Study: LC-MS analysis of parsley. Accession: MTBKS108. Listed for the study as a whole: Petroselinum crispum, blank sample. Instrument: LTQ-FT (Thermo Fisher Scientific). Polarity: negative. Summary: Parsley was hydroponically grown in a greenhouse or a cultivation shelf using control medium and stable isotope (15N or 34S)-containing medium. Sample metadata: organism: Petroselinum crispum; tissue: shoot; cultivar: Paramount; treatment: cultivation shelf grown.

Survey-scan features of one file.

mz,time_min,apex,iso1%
1077.2570,49.13,9.2e4,-
593.1498,49.13,5.3e4,-
597.2173,49.13,4.2e4,-
445.2071,49.19,8.1e4,-
1191.2918,49.19,6.7e4,-
511.2397,49.19,6.0e4,-
565.2144,49.25,9.0e4,-
1122.3739,49.25,2.7e4,-
1075.7236,49.33,1.1e5,-
1385.3040,49.33,8.4e4,-
692.6396,49.33,6.9e4,44
421.2088,49.33,6.7e4,-
1386.2813,49.33,5.4e4,-
695.3526,49.33,4.2e4,-
413.2178,49.40,1.2e5,-
459.2241,49.40,9.2e4,-
1060.2090,49.40,7.5e4,99
691.2610,49.40,4.1e4,-
457.2079,49.40,3.1e4,-
518.4690,49.40,2.9e4,-
735.3072,49.40,2.6e4,-
483.2065,49.46,1.4e5,-
635.2551,49.46,1.1e5,37
993.2814,49.53,9.1e4,58
789.2816,49.53,7.1e4,-
689.1745,49.53,3.5e4,-
1097.3718,49.59,1.6e5,59
607.3331,49.59,1.4e5,27
777.2229,49.59,6.0e4,-
563.1402,49.59,3.7e4,-
539.2125,49.59,3.2e4,-
750.2094,49.59,2.9e4,-
675.7576,49.59,2.5e4,-
489.1972,49.66,1.4e5,24
510.2187,49.66,6.4e4,-
683.3805,49.66,3.8e4,-
457.1346,49.66,2.6e4,-
443.1935,49.66,2.6e4,-
711.3075,49.73,1.2e5,-
609.1457,49.73,5.7e4,-
652.1584,49.73,4.3e4,-
633.1799,49.73,3.9e4,-
695.3388,49.73,2.2e4,-
565.3228,49.83,1.6e5,30
551.1410,49.83,1.3e5,-
577.2882,49.83,1.9e4,-
681.3685,49.91,1.6e5,-
419.1923,49.91,8.3e4,-
637.2133,49.91,6.7e4,-
615.2603,49.91,3.9e4,-
607.1631,49.91,3.0e4,-
935.2824,49.96,1.3e5,-
753.3863,49.96,1.2e5,49
481.1698,49.96,1.0e5,-
421.2082,49.96,5.8e4,-
541.1919,49.96,4.0e4,-
737.2710,49.96,3.7e4,-
227.0773,49.96,1.9e4,-
1197.2558,50.03,1.3e5,-
575.1407,50.03,1.1e5,-
626.1185,50.03,7.2e4,-
580.0934,50.03,5.2e4,-
747.1012,50.03,2.8e4,-
553.0728,50.03,2.3e4,-
518.8453,50.03,2.1e4,-
517.3479,50.03,1.2e4,-
963.3141,50.09,1.5e5,-
519.1046,50.09,1.0e5,-
739.1884,50.09,7.6e4,-
501.1613,50.09,5.0e4,-
614.7434,50.09,4.2e4,-
697.1629,50.09,3.2e4,-
561.1992,50.09,2.8e4,-
583.1236,50.09,2.7e4,-
481.2293,50.19,9.9e4,-
748.6409,50.19,2.2e4,-
447.2239,50.27,6.3e4,-
682.3723,50.27,5.0e4,-
610.1487,50.27,1.8e4,-
676.2572,50.27,1.4e4,-
573.1247,50.33,3.6e4,-
573.2563,50.33,3.4e4,-
489.1972,50.40,1.2e5,23
709.1756,50.40,1.1e5,34
761.2314,50.40,5.5e4,-
607.3327,50.48,7.2e4,-
679.3531,50.48,6.9e4,29
539.2406,50.48,3.6e4,-
633.2503,50.48,2.8e4,-
567.3349,50.48,1.8e4,-
765.3389,50.48,1.1e4,-
917.4590,50.54,1.4e5,-
941.3374,50.54,9.2e4,41
962.2651,50.54,3.9e4,-
821.2057,50.54,3.5e4,-
748.6526,50.54,1.6e4,-
569.1863,50.60,9.4e4,-
1042.3528,50.60,6.1e4,-
691.1948,50.68,7.7e4,-
605.3169,50.68,6.6e4,-
1283.2836,50.68,5.3e4,-
511.1462,50.68,5.0e4,-
519.1164,50.68,2.4e4,-
443.1930,50.68,1.7e4,-
577.2127,50.75,1.3e5,30
467.1560,50.75,4.8e4,-
751.3752,50.75,3.5e4,-
517.7201,50.75,3.2e4,-
639.2282,50.83,1.0e5,-
761.2281,50.83,6.5e4,-
1193.3639,50.83,2.7e4,-
645.2576,50.83,1.5e4,-
421.2074,50.89,5.8e4,-
816.1969,50.89,5.4e4,-
547.2019,50.96,9.9e4,-
1029.3491,50.96,4.1e4,-
553.2495,51.01,6.8e4,-
699.2500,51.01,4.9e4,-
767.3729,51.01,4.8e4,-
1111.2406,51.01,2.8e4,-
594.1982,51.01,1.8e4,-
179.0559,51.01,1.7e4,-
223.0823,51.01,1.3e4,-
839.3909,51.07,8.0e4,-
695.2554,51.07,6.8e4,-
1227.2703,51.07,5.9e4,63
1021.2592,51.07,4.7e4,-
971.3395,51.11,1.1e5,48
989.2556,51.11,5.8e4,-
225.0614,51.11,2.8e4,-
305.1606,51.11,1.9e4,-
777.1873,51.17,1.4e5,42
443.1556,51.17,7.4e4,-
865.3727,51.17,5.8e4,-
397.1497,51.17,4.8e4,-
719.2919,51.17,4.6e4,-
441.1391,51.17,3.6e4,-
466.1968,51.17,2.6e4,-
841.4043,51.17,1.5e4,-
269.0441,51.17,1.5e4,-
480.1743,51.17,1.3e4,-
413.1451,51.24,1.1e5,22
849.2424,51.24,4.8e4,-
457.1346,51.24,2.6e4,-
627.2835,51.24,1.9e4,-
689.3018,51.29,7.6e4,-
993.2848,51.29,5.7e4,-
767.3678,51.29,4.4e4,44
565.3209,51.29,3.8e4,-
575.2714,51.29,3.1e4,-
503.2440,51.29,1.1e4,-
539.2359,51.34,1.0e5,-
805.3311,51.34,9.0e4,46
605.3171,51.34,7.2e4,-
965.3402,51.34,3.0e4,-
687.3962,51.34,2.4e4,-
995.3370,51.38,8.6e4,-
615.2640,51.38,5.2e4,-
610.1502,51.38,1.7e4,-
501.2317,51.45,2.8e4,-
510.2187,51.52,1.4e5,22
1097.3703,51.52,9.0e4,49
577.2873,51.52,3.7e4,-
631.2387,51.52,3.2e4,-
563.1403,51.52,2.8e4,-
581.2450,51.52,2.4e4,-
635.2558,51.58,5.1e4,-
837.3834,51.65,3.8e4,-
839.1711,51.65,2.9e4,-
691.2646,51.65,1.5e4,-
557.2449,51.71,1.6e5,-
1071.4192,51.71,9.4e4,-
964.8379,51.71,7.3e4,-
519.2147,51.71,6.9e4,-
1120.6280,51.71,6.3e4,-
909.4684,51.71,5.3e4,-
560.3253,51.71,5.2e4,-
507.2064,51.71,5.0e4,-
677.0312,51.71,4.8e4,-
543.1740,51.71,3.5e4,-
483.7261,51.71,3.5e4,-
610.5688,51.71,3.4e4,-
513.2524,51.71,3.0e4,-
469.1061,51.71,2.5e4,-
705.2005,51.77,1.0e5,34
461.1962,51.77,8.5e4,-
517.7176,51.77,8.2e4,-
881.3629,51.77,7.3e4,-
962.2523,51.77,6.7e4,-
612.6493,51.77,6.5e4,-
516.9743,51.77,6.0e4,-
562.0763,51.77,5.2e4,-
527.2360,51.77,3.5e4,-
518.8404,51.77,3.2e4,-
691.1499,51.83,1.0e5,37
563.8382,51.83,3.8e4,-
673.2238,51.83,3.7e4,-
852.3651,51.89,3.6e4,-
789.2791,51.93,6.9e4,-
1044.2348,51.93,3.6e4,-
